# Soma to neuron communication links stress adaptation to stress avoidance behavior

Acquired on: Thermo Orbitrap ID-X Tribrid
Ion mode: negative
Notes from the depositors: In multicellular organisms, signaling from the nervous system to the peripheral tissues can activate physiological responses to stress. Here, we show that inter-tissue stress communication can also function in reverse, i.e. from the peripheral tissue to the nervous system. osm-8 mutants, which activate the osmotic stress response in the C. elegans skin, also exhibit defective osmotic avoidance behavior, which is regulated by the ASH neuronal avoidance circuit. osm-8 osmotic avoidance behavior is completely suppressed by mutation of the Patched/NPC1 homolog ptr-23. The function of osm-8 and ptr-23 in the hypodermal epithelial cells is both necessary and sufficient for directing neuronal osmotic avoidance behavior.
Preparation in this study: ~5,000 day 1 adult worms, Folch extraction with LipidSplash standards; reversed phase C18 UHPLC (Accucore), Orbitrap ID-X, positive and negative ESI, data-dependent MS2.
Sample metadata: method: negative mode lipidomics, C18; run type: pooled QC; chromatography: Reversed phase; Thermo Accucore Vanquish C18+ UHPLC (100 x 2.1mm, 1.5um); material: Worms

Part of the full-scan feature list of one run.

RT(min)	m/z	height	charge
4.91	794.4962	8.0e4	-
4.91	369.1552	7.2e4	-
4.91	257.0666	6.9e4	-
4.91	427.3426	5.6e4	-
4.93	537.4884	2.8e5	-
4.93	489.3428	2.6e5	-
4.93	491.3587	2.1e5	-
4.93	810.4919	1.4e5	-
4.93	329.1969	1.2e5	-
4.93	457.2090	1.1e5	1
4.93	318.1637	9.2e4	-
4.93	347.2074	8.9e4	-
4.93	366.2260	7.6e4	-
4.93	439.2372	7.4e4	-
4.93	371.1342	4.9e4	-
4.96	461.3300	1.9e5	-
4.96	288.2924	1.5e5	-
4.96	490.3468	1.5e5	-
4.96	277.1808	5.7e4	-
4.98	445.2544	3.6e5	-
4.98	473.2829	1.7e5	-
4.98	920.5642	1.6e5	-
4.98	399.3113	1.3e5	-
4.98	858.5486	1.2e5	-
4.98	455.3741	5.2e4	-
4.98	591.3023	4.9e4	-
4.98	254.2205	4.9e4	-
4.98	483.3324	4.9e4	-
4.98	284.1220	4.7e4	-
4.98	367.1758	4.4e4	-
4.98	563.3072	4.3e4	-
5.01	412.3066	5.8e4	-
5.03	478.3299	3.0e5	1
5.03	531.2445	4.3e4	-
5.06	341.3057	1.3e5	-
5.06	788.5075	9.3e4	-
5.08	437.3997	8.3e4	-
5.11	796.4760	4.8e4	-
5.14	480.3457	2.3e5	1
5.14	872.5649	1.9e5	1
